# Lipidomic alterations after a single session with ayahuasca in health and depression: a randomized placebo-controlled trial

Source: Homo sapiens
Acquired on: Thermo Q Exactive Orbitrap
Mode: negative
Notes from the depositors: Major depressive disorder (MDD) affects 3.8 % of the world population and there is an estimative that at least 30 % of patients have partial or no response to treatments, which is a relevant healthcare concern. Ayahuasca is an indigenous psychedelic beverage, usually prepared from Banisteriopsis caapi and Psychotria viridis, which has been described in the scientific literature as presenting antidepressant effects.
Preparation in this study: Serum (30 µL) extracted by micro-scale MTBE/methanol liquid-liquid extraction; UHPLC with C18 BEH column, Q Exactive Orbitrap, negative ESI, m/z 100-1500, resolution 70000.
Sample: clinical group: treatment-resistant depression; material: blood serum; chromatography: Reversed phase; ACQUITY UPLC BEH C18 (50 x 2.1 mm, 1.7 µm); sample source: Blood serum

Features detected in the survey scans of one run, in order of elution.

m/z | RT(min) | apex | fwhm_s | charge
213.113 | 0.78 | 1.6e5 | 9 | -
191.056 | 0.78 | 1.5e5 | 9 | -
185.044 | 0.78 | 1.5e5 | 9 | -
235.061 | 0.78 | 1.5e5 | 5 | -
233.103 | 0.78 | 1.5e5 | 4 | -
468.691 | 0.78 | 1.5e5 | 6 | -
460.763 | 0.78 | 1.5e5 | 4 | -
261.098 | 0.78 | 1.4e5 | 4 | -
285.207 | 0.78 | 1.4e5 | 15 | -
299.114 | 0.78 | 1.3e5 | 7 | -
257.176 | 0.78 | 1.3e5 | 6 | -
323.021 | 0.78 | 1.3e5 | 5 | -
357.007 | 0.78 | 1.2e5 | 9 | -
163.025 | 0.78 | 1.2e5 | 4 | -
329.124 | 0.78 | 1.1e5 | 7 | -
503.031 | 0.78 | 1.1e5 | 6 | -
705.333 | 0.78 | 1.0e5 | 4 | -
389.182 | 0.78 | 1.0e5 | 23 | -
283.119 | 0.78 | 9.7e4 | 7 | -
253.144 | 0.78 | 9.5e4 | 20 | -
351.121 | 0.80 | 5.2e5 | 3 | -
268.801 | 0.80 | 5.0e5 | 6 | -
292.818 | 0.80 | 3.8e5 | 6 | -
266.804 | 0.80 | 3.7e5 | 6 | -
231.087 | 0.80 | 3.4e5 | 6 | -
445.208 | 0.80 | 3.3e5 | 5 | -
273.098 | 0.80 | 3.1e5 | 5 | -
270.798 | 0.80 | 3.0e5 | 6 | -
352.774 | 0.80 | 2.9e5 | 4 | -
289.129 | 0.80 | 2.1e5 | 5 | -
350.777 | 0.80 | 2.1e5 | 5 | -
189.077 | 0.80 | 2.1e5 | 4 | -
213.077 | 0.80 | 1.9e5 | 7 | -
575.271 | 0.80 | 1.8e5 | 4 | -
301.129 | 0.80 | 1.7e5 | 5 | -
213.022 | 0.80 | 1.7e5 | 4 | -
157.051 | 0.80 | 1.6e5 | 7 | -
443.192 | 0.80 | 1.5e5 | 4 | -
412.729 | 0.80 | 1.5e5 | 5 | -
315.181 | 0.80 | 1.4e5 | 7 | -
178.898 | 0.80 | 1.3e5 | 5 | -
247.082 | 0.80 | 1.3e5 | 6 | -
247.118 | 0.80 | 1.3e5 | 5 | -
552.664 | 0.80 | 1.3e5 | 4 | -
246.905 | 0.80 | 1.2e5 | 3 | -
212.839 | 0.80 | 1.2e5 | 4 | -
130.051 | 0.80 | 1.2e5 | 4 | -
427.216 | 0.80 | 1.1e5 | 6 | -
345.156 | 0.80 | 1.0e5 | 21 | -
490.957 | 0.80 | 9.9e4 | 7 | -
122.033 | 0.80 | 9.3e4 | 43 | -
201.077 | 0.81 | 5.0e5 | 5 | -
369.174 | 0.81 | 4.3e5 | 5 | 1
335.050 | 0.81 | 3.9e5 | 4 | -
273.135 | 0.81 | 3.0e5 | 5 | -
397.205 | 0.81 | 2.6e5 | 4 | -
326.759 | 0.81 | 2.0e5 | 5 | -
127.076 | 0.81 | 1.9e5 | 7 | -
220.941 | 0.81 | 1.7e5 | 4 | -
261.134 | 0.81 | 1.6e5 | 9 | -
253.072 | 0.81 | 1.6e5 | 3 | -
169.051 | 0.81 | 9.3e4 | 4 | -
197.082 | 0.81 | 9.2e4 | 5 | -
334.896 | 0.82 | 5.2e5 | 3 | -
290.906 | 0.82 | 4.8e5 | 3 | -
178.963 | 0.82 | 4.7e5 | 9 | -
444.863 | 0.82 | 3.4e5 | 2 | -
336.893 | 0.82 | 2.5e5 | 3 | -
399.221 | 0.82 | 1.7e5 | 7 | -
198.976 | 0.82 | 1.5e5 | 4 | -
519.240 | 0.82 | 1.4e5 | 4 | -
372.886 | 0.82 | 1.3e5 | 7 | -
366.146 | 0.82 | 1.1e5 | 4 | -
141.011 | 0.83 | 4.2e5 | 7 | -
267.124 | 0.83 | 4.1e5 | 5 | -
251.999 | 0.83 | 2.4e5 | 3 | -
282.948 | 0.83 | 2.3e5 | 4 | -
430.991 | 0.83 | 2.3e5 | 9 | -
271.985 | 0.83 | 2.2e5 | 2 | -
140.972 | 0.83 | 1.9e5 | 7 | -
186.114 | 0.83 | 1.9e5 | 7 | -
131.071 | 0.83 | 1.8e5 | 7 | -
406.936 | 0.83 | 1.8e5 | 4 | -
137.036 | 0.83 | 1.7e5 | 6 | -
546.259 | 0.83 | 1.3e5 | 5 | -
373.187 | 0.83 | 1.2e5 | 12 | -
230.916 | 0.83 | 1.2e5 | 4 | -
360.948 | 0.83 | 1.1e5 | 4 | -
401.218 | 0.83 | 9.5e4 | 8 | -
290.883 | 0.83 | 9.0e4 | 5 | -
165.056 | 0.83 | 8.8e4 | 6 | -
159.103 | 0.85 | 2.1e5 | 7 | -
140.913 | 0.85 | 2.0e5 | 9 | -
149.061 | 0.85 | 1.9e5 | 6 | -
142.910 | 0.85 | 1.4e5 | 5 | -
188.072 | 0.85 | 1.4e5 | 4 | -
117.056 | 0.86 | 4.4e5 | 7 | -
274.105 | 0.86 | 2.2e5 | 6 | -
125.900 | 0.86 | 1.7e5 | 7 | -
449.098 | 0.86 | 1.0e5 | 6 | -
103.040 | 0.87 | 2.4e5 | 8 | -
250.031 | 0.87 | 1.6e5 | 4 | -
145.087 | 0.87 | 1.4e5 | 9 | -
185.129 | 0.87 | 1.3e5 | 4 | -
147.963 | 0.87 | 1.0e5 | 5 | -
132.030 | 0.87 | 8.6e4 | 8 | -
141.011 | 0.88 | 4.0e5 | 15 | -
209.969 | 0.88 | 3.6e5 | 6 | -
173.118 | 0.88 | 2.0e5 | 10 | -
221.012 | 0.88 | 1.5e5 | 7 | -
335.034 | 0.88 | 1.4e5 | 5 | -
265.119 | 0.88 | 9.6e4 | 6 | -
293.151 | 0.88 | 8.8e4 | 3 | -
190.895 | 0.88 | 8.7e4 | 4 | -
214.833 | 0.88 | 8.5e4 | 6 | -
148.980 | 0.89 | 2.3e5 | 4 | -
253.031 | 0.89 | 2.3e5 | 6 | -
340.967 | 0.89 | 2.2e5 | 7 | -
148.970 | 0.89 | 2.1e5 | 6 | -
101.061 | 0.89 | 2.0e5 | 13 | -
247.014 | 0.89 | 1.8e5 | 7 | -
157.012 | 0.89 | 1.3e5 | 5 | -
231.023 | 0.89 | 1.2e5 | 4 | -
163.076 | 0.89 | 1.1e5 | 7 | -
228.160 | 0.89 | 1.0e5 | 4 | -
257.052 | 0.89 | 9.8e4 | 20 | -
322.956 | 0.89 | 9.7e4 | 7 | -
148.991 | 0.91 | 1.7e5 | 8 | -
197.963 | 0.91 | 1.6e5 | 5 | -
305.037 | 0.91 | 1.3e5 | 6 | -
329.233 | 0.91 | 1.2e5 | 5 | -
329.017 | 0.91 | 1.1e5 | 4 | -
495.318 | 0.91 | 1.1e5 | 7 | -
167.002 | 0.91 | 1.1e5 | 5 | -
231.135 | 0.91 | 9.9e4 | 4 | -
387.026 | 0.92 | 5.1e5 | 28 | 1
229.156 | 0.92 | 2.9e5 | 5 | -
309.171 | 0.92 | 2.7e5 | 5 | -
263.140 | 0.92 | 2.1e5 | 4 | -
165.092 | 0.92 | 1.5e5 | 4 | -
378.153 | 0.92 | 1.4e5 | 4 | -
356.172 | 0.92 | 1.1e5 | 4 | -
469.029 | 0.92 | 1.1e5 | 23 | -
175.072 | 0.92 | 1.1e5 | 7 | -
178.095 | 0.92 | 1.0e5 | 32 | -
463.012 | 0.92 | 8.8e4 | 6 | -
329.152 | 0.92 | 8.5e4 | 3 | -
243.171 | 0.93 | 4.6e5 | 5 | -
221.155 | 0.93 | 4.4e5 | 4 | -
277.156 | 0.93 | 3.6e5 | 6 | 1
218.006 | 0.93 | 3.5e5 | 9 | -
195.139 | 0.93 | 3.3e5 | 6 | -
201.124 | 0.93 | 2.9e5 | 5 | -
141.061 | 0.93 | 2.3e5 | 9 | -
220.147 | 0.93 | 1.9e5 | 4 | -
291.008 | 0.93 | 1.8e5 | 33 | -
125.900 | 0.93 | 1.8e5 | 4 | -
187.134 | 0.93 | 1.5e5 | 10 | -
473.239 | 0.94 | 3.5e5 | 4 | -
449.150 | 0.94 | 3.4e5 | 4 | -
447.134 | 0.94 | 1.1e5 | 4 | -
498.930 | 0.94 | 1.1e5 | 3 | -
249.149 | 0.94 | 1.1e5 | 7 | -
171.020 | 0.94 | 1.0e5 | 12 | -
243.062 | 0.95 | 5.1e5 | 5 | -
306.058 | 0.95 | 4.2e5 | 5 | -
306.027 | 0.95 | 2.1e5 | 24 | -
213.026 | 0.95 | 2.1e5 | 74 | -
187.109 | 0.95 | 2.0e5 | 5 | -
281.036 | 0.95 | 1.8e5 | 5 | -
298.990 | 0.95 | 1.5e5 | 5 | -
261.059 | 0.95 | 1.4e5 | 5 | -
359.119 | 0.95 | 1.4e5 | 4 | -
351.134 | 0.95 | 1.1e5 | 4 | -
226.057 | 0.95 | 9.4e4 | 4 | -
105.019 | 0.95 | 9.2e4 | 3 | -
279.039 | 0.97 | 4.9e5 | 5 | -
163.061 | 0.97 | 4.3e5 | 5 | -
321.080 | 0.97 | 3.2e5 | 5 | -
225.062 | 0.97 | 2.3e5 | 5 | -
263.018 | 0.97 | 2.3e5 | 6 | -
125.024 | 0.97 | 1.6e5 | 5 | -
233.978 | 0.97 | 1.5e5 | 70 | -
293.049 | 0.97 | 1.5e5 | 5 | -
126.003 | 0.97 | 1.3e5 | 3 | -
311.223 | 0.97 | 1.2e5 | 13 | -
267.074 | 0.97 | 1.1e5 | 5 | -
277.181 | 0.97 | 9.9e4 | 5 | -
221.067 | 0.98 | 4.9e5 | 7 | -
149.045 | 0.98 | 3.7e5 | 5 | -
201.035 | 0.98 | 2.5e5 | 5 | -
358.945 | 0.98 | 2.2e5 | 21 | -
206.010 | 0.98 | 2.2e5 | 4 | -
474.854 | 0.98 | 2.0e5 | 62 | -
556.856 | 0.98 | 1.5e5 | 25 | -
125.900 | 0.98 | 1.4e5 | 5 | -
209.067 | 0.98 | 1.3e5 | 10 | -
234.976 | 0.98 | 1.2e5 | 62 | -
175.098 | 0.98 | 1.0e5 | 19 | -
279.196 | 0.98 | 1.0e5 | 4 | -
333.156 | 0.98 | 9.4e4 | 6 | -
118.041 | 0.98 | 9.3e4 | 58 | -
181.072 | 0.99 | 4.0e5 | 6 | -
666.060 | 0.99 | 2.9e5 | 6 | 1
144.111 | 0.99 | 2.3e5 | 7 | -
597.256 | 0.99 | 1.8e5 | 4 | -
195.087 | 0.99 | 1.7e5 | 4 | -
478.934 | 0.99 | 1.7e5 | 32 | -
469.723 | 0.99 | 1.4e5 | 7 | -
208.985 | 0.99 | 1.3e5 | 6 | -
563.270 | 0.99 | 1.2e5 | 4 | -
114.936 | 0.99 | 1.2e5 | 40 | -
135.031 | 1.00 | 4.8e5 | 4 | -
467.192 | 1.00 | 4.8e5 | 4 | 1
253.217 | 1.00 | 1.2e5 | 52 | -
373.010 | 1.00 | 1.2e5 | 17 | -
494.828 | 1.00 | 1.1e5 | 23 | -
168.030 | 1.00 | 1.0e5 | 4 | -
449.098 | 1.00 | 1.0e5 | 20 | -
217.048 | 1.02 | 3.5e5 | 7 | -
407.171 | 1.02 | 2.1e5 | 4 | -
433.208 | 1.02 | 2.0e5 | 6 | -
317.160 | 1.02 | 1.2e5 | 15 | -
371.171 | 1.02 | 1.1e5 | 10 | -
219.045 | 1.02 | 8.6e4 | 6 | -
241.181 | 1.03 | 1.4e5 | 13 | -
304.964 | 1.03 | 1.4e5 | 24 | -
283.119 | 1.03 | 1.2e5 | 7 | -
169.123 | 1.03 | 1.2e5 | 7 | -
183.005 | 1.03 | 1.0e5 | 14 | -
174.947 | 1.03 | 9.3e4 | 13 | -
189.997 | 1.03 | 8.9e4 | 24 | -
113.061 | 1.03 | 8.6e4 | 16 | -
274.972 | 1.04 | 4.4e5 | 63 | -
262.070 | 1.04 | 3.4e5 | 7 | -
418.967 | 1.04 | 1.7e5 | 33 | -
517.205 | 1.04 | 1.6e5 | 4 | -
496.890 | 1.04 | 1.4e5 | 24 | -
440.949 | 1.04 | 9.3e4 | 32 | -
474.908 | 1.04 | 9.2e4 | 14 | -
431.228 | 1.04 | 9.0e4 | 15 | -
156.951 | 1.04 | 9.0e4 | 38 | -
441.263 | 1.05 | 3.5e5 | 17 | -
357.156 | 1.05 | 3.1e5 | 7 | 1
333.111 | 1.05 | 3.1e5 | 4 | 1
135.045 | 1.05 | 2.8e5 | 9 | -
376.185 | 1.05 | 1.7e5 | 4 | -
817.580 | 1.05 | 1.5e5 | 39 | -
181.009 | 1.05 | 1.3e5 | 10 | -
179.071 | 1.05 | 1.0e5 | 7 | -
265.044 | 1.05 | 1.0e5 | 6 | -
534.820 | 1.05 | 9.7e4 | 36 | -
146.972 | 1.05 | 9.2e4 | 15 | -
415.197 | 1.07 | 1.4e5 | 8 | -
511.350 | 1.07 | 1.3e5 | 4 | -
352.949 | 1.07 | 1.2e5 | 37 | -
378.058 | 1.07 | 1.1e5 | 32 | -
141.026 | 1.07 | 1.0e5 | 31 | -
163.040 | 1.07 | 8.9e4 | 51 | -
301.129 | 1.07 | 8.7e4 | 10 | -
514.324 | 1.08 | 4.2e5 | 5 | 1
487.305 | 1.08 | 3.0e5 | 5 | -
144.045 | 1.08 | 2.8e5 | 7 | -
146.025 | 1.08 | 2.4e5 | 10 | -
307.993 | 1.08 | 2.4e5 | 50 | -
140.972 | 1.08 | 2.2e5 | 11 | -
301.144 | 1.08 | 2.0e5 | 6 | -
470.262 | 1.08 | 1.5e5 | 6 | -
443.260 | 1.08 | 1.4e5 | 12 | -
424.198 | 1.08 | 1.3e5 | 5 | -
319.034 | 1.08 | 1.1e5 | 30 | -
489.303 | 1.08 | 9.2e4 | 3 | -
236.953 | 1.08 | 8.9e4 | 20 | -
480.188 | 1.09 | 4.6e5 | 6 | 1
380.033 | 1.09 | 3.5e5 | 63 | -
112.052 | 1.09 | 3.3e5 | 5 | -
463.198 | 1.09 | 2.1e5 | 6 | -
421.224 | 1.09 | 2.0e5 | 4 | -
393.171 | 1.09 | 1.7e5 | 7 | -
149.061 | 1.09 | 1.5e5 | 10 | -
237.950 | 1.09 | 1.1e5 | 13 | -
220.007 | 1.09 | 1.1e5 | 23 | -
442.265 | 1.09 | 9.4e4 | 13 | -
183.139 | 1.09 | 8.7e4 | 6 | -
141.012 | 1.10 | 3.9e5 | 16 | -
174.962 | 1.10 | 2.0e5 | 64 | -
294.094 | 1.10 | 1.4e5 | 9 | -
146.960 | 1.10 | 1.1e5 | 4 | -
500.916 | 1.10 | 1.1e5 | 30 | -
285.086 | 1.11 | 4.0e5 | 7 | -
316.924 | 1.11 | 1.8e5 | 27 | -
467.312 | 1.11 | 1.4e5 | 16 | -
389.076 | 1.11 | 1.3e5 | 24 | -
356.976 | 1.11 | 1.2e5 | 58 | -
207.012 | 1.11 | 1.0e5 | 18 | -
383.230 | 1.11 | 8.9e4 | 3 | -
165.041 | 1.13 | 1.8e5 | 7 | -
144.028 | 1.13 | 1.6e5 | 12 | -
249.049 | 1.13 | 1.5e5 | 6 | -
215.065 | 1.13 | 1.5e5 | 8 | -
188.046 | 1.13 | 1.4e5 | 7 | -
304.052 | 1.13 | 1.1e5 | 7 | -
452.072 | 1.13 | 8.6e4 | 30 | -
246.075 | 1.14 | 5.1e5 | 7 | -
796.356 | 1.14 | 4.9e5 | 6 | 1
769.336 | 1.14 | 3.6e5 | 4 | 1
147.045 | 1.14 | 1.3e5 | 8 | -
158.061 | 1.14 | 1.2e5 | 6 | -
226.075 | 1.14 | 1.1e5 | 8 | -
222.030 | 1.14 | 1.0e5 | 6 | -
376.115 | 1.14 | 9.6e4 | 4 | -
150.002 | 1.15 | 3.5e5 | 8 | -
313.120 | 1.15 | 2.8e5 | 5 | -
491.229 | 1.15 | 1.5e5 | 5 | -
141.008 | 1.15 | 1.3e5 | 25 | -
391.285 | 1.15 | 1.2e5 | 5 | -
508.813 | 1.15 | 1.1e5 | 17 | -
285.207 | 1.15 | 9.2e4 | 11 | -
170.043 | 1.16 | 5.0e5 | 7 | -
519.223 | 1.16 | 4.1e5 | 5 | 1
125.900 | 1.16 | 1.4e5 | 10 | -
146.972 | 1.16 | 1.3e5 | 31 | -
271.228 | 1.18 | 1.5e5 | 14 | -
131.083 | 1.18 | 1.0e5 | 11 | -
278.001 | 1.19 | 3.7e5 | 61 | -
196.059 | 1.19 | 3.3e5 | 5 | -
141.062 | 1.19 | 1.9e5 | 27 | -
168.030 | 1.19 | 9.8e4 | 15 | -
112.002 | 1.19 | 9.3e4 | 35 | -
429.124 | 1.19 | 8.8e4 | 4 | -
227.065 | 1.20 | 4.7e5 | 11 | -
189.013 | 1.20 | 2.5e5 | 13 | -
835.392 | 1.20 | 2.3e5 | 6 | 1
407.187 | 1.20 | 1.4e5 | 7 | -
104.035 | 1.20 | 1.3e5 | 12 | -
235.083 | 1.20 | 9.6e4 | 4 | -
309.068 | 1.20 | 8.5e4 | 9 | -
127.051 | 1.21 | 1.9e5 | 9 | -
295.228 | 1.21 | 1.2e5 | 9 | -
838.365 | 1.21 | 9.9e4 | 4 | -
203.020 | 1.23 | 2.7e5 | 10 | -
197.155 | 1.23 | 2.6e5 | 7 | -
186.038 | 1.23 | 1.3e5 | 10 | -
125.900 | 1.23 | 1.2e5 | 6 | -
174.088 | 1.23 | 1.2e5 | 8 | -
156.028 | 1.23 | 1.1e5 | 6 | -
355.978 | 1.24 | 5.0e5 | 48 | -
141.011 | 1.24 | 3.7e5 | 32 | -
203.028 | 1.24 | 2.0e5 | 18 | -
410.162 | 1.24 | 1.7e5 | 7 | -
128.035 | 1.24 | 1.4e5 | 10 | -
161.994 | 1.24 | 1.4e5 | 9 | -
141.063 | 1.24 | 1.1e5 | 7 | -
118.051 | 1.25 | 1.5e5 | 16 | -
385.970 | 1.25 | 1.1e5 | 46 | -
129.019 | 1.25 | 9.0e4 | 59 | -
236.992 | 1.25 | 8.6e4 | 56 | -
477.249 | 1.26 | 2.1e5 | 4 | 1
435.861 | 1.26 | 1.1e5 | 58 | -
695.300 | 1.27 | 3.4e5 | 5 | 1
216.004 | 1.27 | 1.9e5 | 91 | -
256.919 | 1.27 | 1.0e5 | 29 | -
125.900 | 1.29 | 1.4e5 | 7 | -
436.858 | 1.29 | 9.0e4 | 35 | -
755.072 | 1.32 | 2.6e5 | 4 | 1
223.170 | 1.32 | 1.1e5 | 6 | -
131.046 | 1.34 | 1.2e5 | 12 | -
223.028 | 1.34 | 1.1e5 | 6 | -
319.228 | 1.35 | 2.8e5 | 5 | -
736.139 | 1.35 | 2.3e5 | 6 | 1
653.301 | 1.35 | 1.2e5 | 4 | -
141.012 | 1.36 | 3.4e5 | 7 | -
146.961 | 1.36 | 1.1e5 | 16 | -
200.054 | 1.36 | 9.4e4 | 18 | -
421.203 | 1.36 | 8.9e4 | 7 | -
216.024 | 1.36 | 8.9e4 | 14 | -
146.960 | 1.37 | 1.4e5 | 19 | -
424.178 | 1.37 | 1.2e5 | 9 | -
134.865 | 1.37 | 8.9e4 | 14 | -
761.355 | 1.39 | 2.3e5 | 7 | -
144.028 | 1.39 | 1.9e5 | 16 | -
238.994 | 1.39 | 1.8e5 | 13 | -
764.329 | 1.39 | 1.4e5 | 4 | -
162.940 | 1.39 | 1.2e5 | 12 | -
270.935 | 1.40 | 1.5e5 | 19 | -
403.000 | 1.40 | 1.3e5 | 8 | -
330.902 | 1.41 | 1.6e5 | 33 | -
412.905 | 1.41 | 1.6e5 | 24 | -
408.879 | 1.41 | 9.0e4 | 13 | -
142.975 | 1.42 | 1.4e5 | 19 | -
148.970 | 1.43 | 2.4e5 | 52 | -
625.164 | 1.43 | 1.9e5 | 5 | -
430.861 | 1.43 | 1.2e5 | 19 | -
125.900 | 1.43 | 1.0e5 | 19 | -
533.276 | 1.45 | 3.5e5 | 6 | 1
249.186 | 1.45 | 1.1e5 | 4 | -
352.938 | 1.45 | 1.1e5 | 25 | -
299.150 | 1.45 | 8.6e4 | 21 | -
689.177 | 1.46 | 3.1e5 | 5 | 1
140.973 | 1.47 | 1.7e5 | 10 | -
